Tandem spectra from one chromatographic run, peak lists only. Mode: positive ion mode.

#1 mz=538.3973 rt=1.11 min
**MAIN PEAKS (over 10%)** 326.138 309.132 308.199 308.082
**OTHER PEAKS (up to 10%)** 521.250 515.053 501.016 480.101 327.085 310.063

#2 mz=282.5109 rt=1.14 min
**MAIN PEAKS (over 10%)** 266.151 265.180 248.192 247.214 177.176 149.075 135.058 123.092 121.081
**OTHER PEAKS (up to 10%)** 264.209

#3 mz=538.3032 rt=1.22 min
**MAIN PEAKS (over 10%)** 521.148 326.088 309.074 308.098
**OTHER PEAKS (up to 10%)** 519.011 482.081 466.095 435.418 328.164 310.104

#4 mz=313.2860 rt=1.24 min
**MAIN PEAKS (over 10%)** 296.310 295.147 267.163 254.992 253.098 228.191 227.049 172.224 123.038 109.068

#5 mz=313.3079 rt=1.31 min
**MAIN PEAKS (over 10%)** 279.051 277.084 267.296 251.133 228.178 227.180 219.098 196.964 161.022 127.110

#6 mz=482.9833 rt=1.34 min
**MAIN PEAKS (over 10%)** 464.164 456.152 439.240 427.152 425.127 397.065 270.993 269.164 255.081 252.974

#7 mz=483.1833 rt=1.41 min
**MAIN PEAKS (over 10%)** 466.159 465.130 464.055 446.019 427.144 425.133 409.111 397.186 255.036 212.957

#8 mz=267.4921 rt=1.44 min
**MAIN PEAKS (over 10%)** 254.991 250.034 249.076 248.084 225.135 209.991 197.081 195.048 149.147 133.147

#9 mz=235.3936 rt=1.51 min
**MAIN PEAKS (over 10%)** 217.050 207.109 203.059 191.038 189.074 188.846 160.865 159.041 147.991 147.040

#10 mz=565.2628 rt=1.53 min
**MAIN PEAKS (over 10%)** 547.965 545.933 529.105 476.022 397.189 396.089 395.006 393.948 334.969 282.233

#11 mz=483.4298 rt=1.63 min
**MAIN PEAKS (over 10%)** 464.214 426.172 425.115 413.113 409.155 397.119 271.046 269.091 255.090 237.093

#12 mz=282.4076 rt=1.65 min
**MAIN PEAKS (over 10%)** 266.157 265.211 248.157 247.207 177.102 163.129 149.134 135.125 133.032 121.068

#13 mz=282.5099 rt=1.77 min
**MAIN PEAKS (over 10%)** 266.172 265.151 248.196 247.209 176.898 149.135 135.137 133.110 121.097 111.062

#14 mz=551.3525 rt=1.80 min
**MAIN PEAKS (over 10%)** 516.028 515.011 514.051 396.988 340.068 338.104 322.118 302.961
**OTHER PEAKS (up to 10%)** 323.037 320.657

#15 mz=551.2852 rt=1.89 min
**MAIN PEAKS (over 10%)** 516.148 515.052 514.091 443.157 340.133 338.074 322.124 320.884 319.962 303.012

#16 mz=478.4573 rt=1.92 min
**MAIN PEAKS (over 10%)** 461.121 460.069 446.084 444.111 381.971 306.928 268.097 194.996 177.056 136.057

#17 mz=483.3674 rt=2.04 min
**MAIN PEAKS (over 10%)** 465.142 464.146 439.144 425.144 413.178 409.173 397.146 269.043 255.075 237.029

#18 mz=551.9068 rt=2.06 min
**MAIN PEAKS (over 10%)** 516.034 515.036 380.060 340.105 339.112 338.162 322.957 322.078 302.958 284.991

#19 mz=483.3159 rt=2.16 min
**MAIN PEAKS (over 10%)** 465.157 439.145 427.177 426.177 425.148 409.258 409.060 397.167 269.007 255.078

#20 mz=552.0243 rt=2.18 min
**MAIN PEAKS (over 10%)** 516.098 515.028 514.054 380.074 340.054 338.166 322.961 322.089 302.926 286.972

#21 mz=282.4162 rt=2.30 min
**MAIN PEAKS (over 10%)** 266.203 265.207 247.162 163.144 149.064 121.096
**OTHER PEAKS (up to 10%)** 263.213 248.248 177.200 109.135

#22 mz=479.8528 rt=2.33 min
**MAIN PEAKS (over 10%)** 462.146 460.977 444.045 348.015 267.969 249.988 195.131 194.951 177.037 136.020

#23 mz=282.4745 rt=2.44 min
**MAIN PEAKS (over 10%)** 265.199 247.202 177.125 163.112 149.121 135.094 121.096
**OTHER PEAKS (up to 10%)** 266.316 248.122 111.099

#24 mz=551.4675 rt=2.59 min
**MAIN PEAKS (over 10%)** 516.027 515.070 514.075 457.960 340.106 338.161 322.129 320.970
**OTHER PEAKS (up to 10%)** 339.135 284.961

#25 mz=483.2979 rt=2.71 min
**MAIN PEAKS (over 10%)** 465.117 439.124 427.148 426.167 425.125 409.125 397.108 351.070 255.067 253.098

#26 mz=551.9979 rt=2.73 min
**MAIN PEAKS (over 10%)** 516.046 515.056 513.996 340.083 338.109 322.993 322.084 319.953 302.984
**OTHER PEAKS (up to 10%)** 320.965

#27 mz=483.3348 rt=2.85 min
**MAIN PEAKS (over 10%)** 465.160 428.122 427.130 426.138 425.145 410.170 409.156 397.149 255.089 237.074

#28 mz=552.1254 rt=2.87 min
**MAIN PEAKS (over 10%)** 517.051 516.068 515.029 340.114 338.123 323.114 322.096
**OTHER PEAKS (up to 10%)** 514.028 320.003 304.075

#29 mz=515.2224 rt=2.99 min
**MAIN PEAKS (over 10%)** 458.126 457.178 441.093 439.999 429.181 355.156 302.995 283.022 269.139 255.109

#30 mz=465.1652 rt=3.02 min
**MAIN PEAKS (over 10%)** 447.245 447.043 446.262 419.128 407.149 391.068 309.988 253.063 251.988 213.073

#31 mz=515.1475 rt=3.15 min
**MAIN PEAKS (over 10%)** 458.100 457.150 452.101 441.169 429.141 327.104 285.048 283.052 269.113 254.991

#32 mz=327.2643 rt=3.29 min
**MAIN PEAKS (over 10%)** 239.083 221.019 177.068 133.046
**OTHER PEAKS (up to 10%)** 309.109 308.189 283.174 283.006 281.109 134.081

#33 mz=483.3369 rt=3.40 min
**MAIN PEAKS (over 10%)** 465.099 439.182 427.142 425.102 413.153 409.164 397.117 269.016 255.062 213.070

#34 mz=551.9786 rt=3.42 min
**MAIN PEAKS (over 10%)** 534.159 532.168 516.043 515.076 514.039 340.096 339.130 338.139 322.123 308.101

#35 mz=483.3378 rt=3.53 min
**MAIN PEAKS (over 10%)** 465.063 427.150 426.148 425.124 409.122 397.125 271.089 269.050 255.082 237.042

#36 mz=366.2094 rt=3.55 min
**MAIN PEAKS (over 10%)** 349.071 348.058 322.037 305.070 304.086 228.938 227.952 227.047 209.994 182.009

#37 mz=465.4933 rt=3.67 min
**MAIN PEAKS (over 10%)** 447.156 421.168 410.138 409.107 408.134 407.112 395.089 391.086 379.129 236.990

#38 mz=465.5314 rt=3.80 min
**MAIN PEAKS (over 10%)** 447.203 421.094 410.191 409.159 408.096 407.119 395.132 379.138 253.023 237.062

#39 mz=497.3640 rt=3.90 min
**MAIN PEAKS (over 10%)** 479.167 441.137 440.107 439.132 427.101 423.163 411.167 385.197 283.091 269.059

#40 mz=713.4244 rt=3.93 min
**MAIN PEAKS (over 10%)** 657.207 656.154 655.195 639.229 627.201 485.191 481.146 467.180 443.148 425.125

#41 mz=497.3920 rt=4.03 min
**MAIN PEAKS (over 10%)** 441.135 440.101 439.149 423.171 411.167 409.101 285.014 283.033 269.086
**OTHER PEAKS (up to 10%)** 353.146

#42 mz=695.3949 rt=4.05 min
**MAIN PEAKS (over 10%)** 639.190 638.230 637.189 621.198 609.236 481.132 467.196 449.172 425.135 409.141

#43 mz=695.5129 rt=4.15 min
**MAIN PEAKS (over 10%)** 651.220 639.211 638.193 637.219 621.201 481.159 467.200 449.180 425.163 409.130

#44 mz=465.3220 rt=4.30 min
**MAIN PEAKS (over 10%)** 446.140 409.136 408.110 407.125 381.101 351.111 255.092 253.027 233.090 196.997

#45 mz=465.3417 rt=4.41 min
**MAIN PEAKS (over 10%)** 447.113 421.113 409.159 408.116 407.120 255.049 253.085 237.094 233.188 197.046

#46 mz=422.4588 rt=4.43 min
**MAIN PEAKS (over 10%)** 405.064 404.062 403.118 365.084 349.158 337.089 331.129 271.046 255.075 209.041

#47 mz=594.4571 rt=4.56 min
**MAIN PEAKS (over 10%)** 578.229 577.228 537.169 381.221
**OTHER PEAKS (up to 10%)** 576.162 575.177 538.158 509.178 503.148 383.195

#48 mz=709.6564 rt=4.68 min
**MAIN PEAKS (over 10%)** 665.234 653.185 651.239 623.220 495.185 481.181 449.176 439.166 423.135 421.130

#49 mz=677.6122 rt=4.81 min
**MAIN PEAKS (over 10%)** 621.205 620.202 619.200 591.189 467.176 465.154 463.131 449.196 409.136 391.162

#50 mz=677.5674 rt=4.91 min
**MAIN PEAKS (over 10%)** 633.171 621.211 620.185 619.208 603.193 467.160 465.150 463.193 449.179 409.132

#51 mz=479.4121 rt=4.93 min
**MAIN PEAKS (over 10%)** 461.127 460.109 443.125 423.173 421.059 409.183 405.135 269.133 249.086 211.086

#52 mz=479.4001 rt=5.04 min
**MAIN PEAKS (over 10%)** 462.208 461.270 461.082 460.208 443.066 423.159 407.198 391.146 249.091 213.086

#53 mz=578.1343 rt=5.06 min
**MAIN PEAKS (over 10%)** 561.212 560.155 559.305 559.110 558.215 541.125 519.084 465.195 393.154 364.097

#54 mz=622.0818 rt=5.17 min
**MAIN PEAKS (over 10%)** 602.108 565.188 564.160 563.205 547.185 535.195 409.157 407.131 393.150 351.140

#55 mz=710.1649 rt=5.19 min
**MAIN PEAKS (over 10%)** 694.318 693.270 692.303
**OTHER PEAKS (up to 10%)** 692.690 673.067 649.316 623.230 463.214 309.064 265.009

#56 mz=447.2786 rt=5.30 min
**MAIN PEAKS (over 10%)** 429.142 343.128 236.044 235.071 217.109 191.064
**OTHER PEAKS (up to 10%)** 430.105 411.189 325.131 233.077

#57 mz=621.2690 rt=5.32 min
**MAIN PEAKS (over 10%)** 601.097 565.202 563.236 547.234 535.197 467.174 409.164 393.148 351.110 335.126

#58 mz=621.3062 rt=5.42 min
**MAIN PEAKS (over 10%)** 603.186 565.256 563.207 547.223 536.211 535.193 409.144 393.198 272.050 271.104

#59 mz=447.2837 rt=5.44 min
**MAIN PEAKS (over 10%)** 429.166 428.151 427.110 411.141 236.093 235.042 234.171 233.114 217.106 187.094

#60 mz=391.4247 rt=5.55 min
**MAIN PEAKS (over 10%)** 373.137 348.070 347.112 335.103 333.121 319.144 307.129 237.084 195.048 177.049

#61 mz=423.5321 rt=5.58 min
**MAIN PEAKS (over 10%)** 366.127 365.132 350.130 349.157 339.215 338.169 337.149 291.092 269.070 211.090

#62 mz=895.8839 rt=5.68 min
**MAIN PEAKS (over 10%)** 750.404 749.420 441.304
**OTHER PEAKS (up to 10%)** 851.482 850.503 751.447 603.359 442.396 424.308 423.325

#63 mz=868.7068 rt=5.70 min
**MAIN PEAKS (over 10%)** 866.440 851.417 850.437 724.375 723.397 722.417 415.287 414.352
**OTHER PEAKS (up to 10%)** 720.339 396.223

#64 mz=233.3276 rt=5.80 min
**MAIN PEAKS (over 10%)** 215.119 202.093 191.156 187.138 173.034 145.052 121.022
**OTHER PEAKS (up to 10%)** 218.097 189.216 131.022

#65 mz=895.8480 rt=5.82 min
**MAIN PEAKS (over 10%)** 851.432 850.473 750.444 749.412 441.307
**OTHER PEAKS (up to 10%)** 877.321 876.321 875.224 647.355 396.264

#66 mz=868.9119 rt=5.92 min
**MAIN PEAKS (over 10%)** 724.388 723.392 722.406 707.403 706.423 399.341 398.326
**OTHER PEAKS (up to 10%)** 850.488 708.391 380.321

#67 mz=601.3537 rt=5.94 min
**MAIN PEAKS (over 10%)** 583.066 547.315 545.228 545.003 542.987 389.107 387.982 371.021 359.002 253.062

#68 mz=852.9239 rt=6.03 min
**MAIN PEAKS (over 10%)** 708.407 707.404 706.418 398.286
**OTHER PEAKS (up to 10%)** 560.379 412.225 400.429 399.389 380.304 253.129

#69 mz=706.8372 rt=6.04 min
**MAIN PEAKS (over 10%)** 561.325 560.341 399.321 398.306
**OTHER PEAKS (up to 10%)** 690.359 562.333 400.437 381.245 380.279 366.289

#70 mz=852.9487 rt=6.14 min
**MAIN PEAKS (over 10%)** 708.408 707.429 706.444 398.334
**OTHER PEAKS (up to 10%)** 850.446 561.396 560.372 399.296 381.219 380.332

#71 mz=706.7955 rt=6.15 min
**MAIN PEAKS (over 10%)** 562.321 561.303 560.316 399.301 398.311
**OTHER PEAKS (up to 10%)** 690.360 400.351 381.371 367.272 366.239

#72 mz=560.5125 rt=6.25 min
**MAIN PEAKS (over 10%)** 399.349 398.294 380.320 348.960
**OTHER PEAKS (up to 10%)** 543.074 541.022 524.177 381.312 349.973 331.081

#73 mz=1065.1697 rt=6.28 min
**MAIN PEAKS (over 10%)** 1021.563 1020.595 1009.607 1008.583 1007.589 1006.601 852.526 850.496 734.423 706.440

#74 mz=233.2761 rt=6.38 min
**MAIN PEAKS (over 10%)** 215.121 197.095 191.080 190.081 187.097 173.164 161.021 145.074
**OTHER PEAKS (up to 10%)** 169.035 159.109

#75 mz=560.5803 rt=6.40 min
**MAIN PEAKS (over 10%)** 543.049 542.145 541.219 501.193 399.179 398.312 380.330 366.315 349.127 347.119

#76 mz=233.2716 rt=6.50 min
**MAIN PEAKS (over 10%)** 215.103 197.038 191.048 190.137 187.104 173.075 159.066 145.100
**OTHER PEAKS (up to 10%)** 213.073 189.086

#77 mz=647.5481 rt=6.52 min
**MAIN PEAKS (over 10%)** 630.257 629.276 619.359 604.280 603.267 601.296 585.264 557.319
**OTHER PEAKS (up to 10%)** 611.303 558.273

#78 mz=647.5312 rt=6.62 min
**MAIN PEAKS (over 10%)** 630.264 629.281 619.266 604.284 603.281 601.308 585.249 557.311
**OTHER PEAKS (up to 10%)** 558.354 500.316

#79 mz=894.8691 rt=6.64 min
**MAIN PEAKS (over 10%)** 750.409 749.440 748.417
**OTHER PEAKS (up to 10%)** 835.446 834.447 672.363 602.432 602.210 398.316 380.310

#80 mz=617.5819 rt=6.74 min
**MAIN PEAKS (over 10%)** 600.228 599.257 590.293 589.317 572.353 571.298 500.335 486.284 477.310 476.297

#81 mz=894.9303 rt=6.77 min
**MAIN PEAKS (over 10%)** 875.116 874.270 834.458 750.405 749.445 748.439
**OTHER PEAKS (up to 10%)** 764.302 682.226 680.108 380.259

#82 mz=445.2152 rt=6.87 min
**MAIN PEAKS (over 10%)** 428.120 427.152 425.229 234.158 233.122 216.086 215.116 188.114 187.140 145.073

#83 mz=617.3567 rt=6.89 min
**MAIN PEAKS (over 10%)** 600.226 599.255 590.275 589.292 572.332 571.363 500.348 486.316 477.278 476.278

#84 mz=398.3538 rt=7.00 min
**MAIN PEAKS (over 10%)** 396.278 383.325 382.266 381.335 327.264 253.192 159.123 157.059 147.075 126.137

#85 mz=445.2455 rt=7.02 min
**MAIN PEAKS (over 10%)** 425.232 234.134 233.145 215.149 197.143 187.128
**OTHER PEAKS (up to 10%)** 427.179 213.118 195.058 145.094

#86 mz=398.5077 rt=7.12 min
**MAIN PEAKS (over 10%)** 382.232 379.917 363.006 327.280 300.202 276.988 253.112 233.165 157.021 145.055

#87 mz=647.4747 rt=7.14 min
**MAIN PEAKS (over 10%)** 631.291 630.245 629.307 628.145 610.267 609.207 604.270 603.247 589.241 557.311

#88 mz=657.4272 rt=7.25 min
**MAIN PEAKS (over 10%)** 638.279 631.236 630.170 629.195 611.250 423.042 422.044 421.067
**OTHER PEAKS (up to 10%)** 640.220 639.302

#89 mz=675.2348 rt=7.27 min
**MAIN PEAKS (over 10%)** 658.333 657.307 647.248 645.179 632.322 631.297 629.232 585.353 461.121 445.148

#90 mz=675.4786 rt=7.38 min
**MAIN PEAKS (over 10%)** 658.331 657.324 648.304 647.311 639.336 632.306 631.320 629.302 613.309 585.298

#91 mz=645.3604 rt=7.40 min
**MAIN PEAKS (over 10%)** 643.308 629.260 628.274 627.272 618.301 617.330 599.351 583.281 504.271 449.286

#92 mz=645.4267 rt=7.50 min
**MAIN PEAKS (over 10%)** 628.285 627.271 618.374 617.325 601.321 599.319 529.308 528.342 514.295 504.247

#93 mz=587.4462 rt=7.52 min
**MAIN PEAKS (over 10%)** 569.169 408.266 407.245 365.234 337.185
**OTHER PEAKS (up to 10%)** 568.162 375.193 283.146 265.151 228.087

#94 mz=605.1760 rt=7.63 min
**MAIN PEAKS (over 10%)** 588.249 587.017 586.274 535.232 534.289 422.199 421.200 393.214 322.106
**OTHER PEAKS (up to 10%)** 585.233

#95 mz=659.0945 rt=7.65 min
**MAIN PEAKS (over 10%)** 642.265 641.308 639.205 632.344 631.329 621.236 613.275 518.275 445.172 427.111

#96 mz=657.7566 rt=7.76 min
**MAIN PEAKS (over 10%)** 639.165 629.170 621.259 447.114 446.146 445.134 429.121 427.145 422.069 421.064

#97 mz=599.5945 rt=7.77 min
**MAIN PEAKS (over 10%)** 583.137 582.147 581.150 580.125 563.198 525.162 405.099 403.226 387.127 199.007

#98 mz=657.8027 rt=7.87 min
**MAIN PEAKS (over 10%)** 640.189 639.168 631.258 629.214 621.293 445.125 427.178 423.074 422.067 421.089

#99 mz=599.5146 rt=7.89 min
**MAIN PEAKS (over 10%)** 582.237 581.242 580.376
**OTHER PEAKS (up to 10%)** 581.453 563.171 523.135 426.157 404.236 387.080 367.151

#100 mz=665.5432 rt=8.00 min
**MAIN PEAKS (over 10%)** 648.319 647.228 647.006 646.234 608.246 607.381 489.169 454.129 453.176 313.199

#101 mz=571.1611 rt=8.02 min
**MAIN PEAKS (over 10%)** 556.994 555.974 538.980 512.016 510.994
**OTHER PEAKS (up to 10%)** 558.000 541.938 540.969 539.968 528.072

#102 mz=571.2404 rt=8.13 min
**MAIN PEAKS (over 10%)** 556.999 555.988 554.138 552.983 552.194 539.023 525.041 511.997 511.006
**OTHER PEAKS (up to 10%)** 553.257

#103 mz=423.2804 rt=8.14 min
**MAIN PEAKS (over 10%)** 406.171 405.232 404.147 387.142 361.221 360.349 351.157 317.135 272.169 267.115

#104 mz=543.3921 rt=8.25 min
**MAIN PEAKS (over 10%)** 525.232 508.217 507.247 489.184 314.182 313.135 295.137 267.151 227.103 195.088

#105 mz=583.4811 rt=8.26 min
**MAIN PEAKS (over 10%)** 566.148 565.227 564.205 563.349 527.211 525.222 509.233 497.260 353.150 253.063

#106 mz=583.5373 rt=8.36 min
**MAIN PEAKS (over 10%)** 566.334 565.255 539.285 527.208 525.235 353.156 254.118 253.050 209.110 197.089

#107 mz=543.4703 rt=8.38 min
**MAIN PEAKS (over 10%)** 526.292 525.220 508.234 507.266 489.228 314.220 313.181 295.193 267.210 211.150

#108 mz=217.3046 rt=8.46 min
**MAIN PEAKS (over 10%)** 202.053 201.053 144.990 132.959 105.053

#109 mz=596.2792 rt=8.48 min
**MAIN PEAKS (over 10%)** 579.181 578.198 560.119 367.138 366.156 320.188
**OTHER PEAKS (up to 10%)** 580.226 577.239 522.096 348.216

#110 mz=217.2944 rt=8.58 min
**MAIN PEAKS (over 10%)** 202.240 197.053 186.990 175.213 175.050 161.052 159.100 156.959
**OTHER PEAKS (up to 10%)** 199.094 173.104

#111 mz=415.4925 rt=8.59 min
**MAIN PEAKS (over 10%)** 397.143 295.048 277.043 133.052 120.048 119.089
**OTHER PEAKS (up to 10%)** 275.029 259.106 247.031 127.056

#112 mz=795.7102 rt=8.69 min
**MAIN PEAKS (over 10%)** 583.248 466.153 465.159 421.176 409.111 391.144
**OTHER PEAKS (up to 10%)** 751.382 739.322 737.417 379.134

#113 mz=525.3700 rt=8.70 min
**MAIN PEAKS (over 10%)** 508.266 507.216 489.217 446.267 445.300 367.101 313.193 295.199 267.188
**OTHER PEAKS (up to 10%)** 211.118

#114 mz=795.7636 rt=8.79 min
**MAIN PEAKS (over 10%)** 751.343 737.358 565.244 466.175 465.162 421.115 409.160 379.129
**OTHER PEAKS (up to 10%)** 739.277 583.239

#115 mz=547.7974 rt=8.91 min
**MAIN PEAKS (over 10%)** 529.203 503.251 492.257 491.229 336.164 335.153 319.196 317.138 301.123 253.066

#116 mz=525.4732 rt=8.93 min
**MAIN PEAKS (over 10%)** 508.238 507.265 489.252 314.191 313.164 295.132 267.193 227.136 177.057
**OTHER PEAKS (up to 10%)** 211.124

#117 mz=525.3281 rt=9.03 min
**MAIN PEAKS (over 10%)** 508.211 507.229 489.129 313.163 295.152 277.188 267.194 253.149 211.147
**OTHER PEAKS (up to 10%)** 201.176

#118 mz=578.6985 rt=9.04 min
**MAIN PEAKS (over 10%)** 562.179 561.148 560.199 543.185 542.188 524.234 367.219 366.150 335.234 320.164

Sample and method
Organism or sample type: Fungi
Instrument: amaZon X
Preparation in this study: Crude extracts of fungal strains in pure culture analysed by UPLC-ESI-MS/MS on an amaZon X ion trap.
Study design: Crude extracts of many fungal strains isolated from plant root endosphere were profiled by UPLC-ESI-MS/MS for chemotaxonomy. Each run is a different strain in pure culture.
Setting: root endosphere isolate
Method: UPLC-ESI-MS/MS, amaZon X
Material: crude extract of pure fungal culture
Data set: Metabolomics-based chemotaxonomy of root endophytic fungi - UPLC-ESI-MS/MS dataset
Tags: Endophytes, Fungi
Accession: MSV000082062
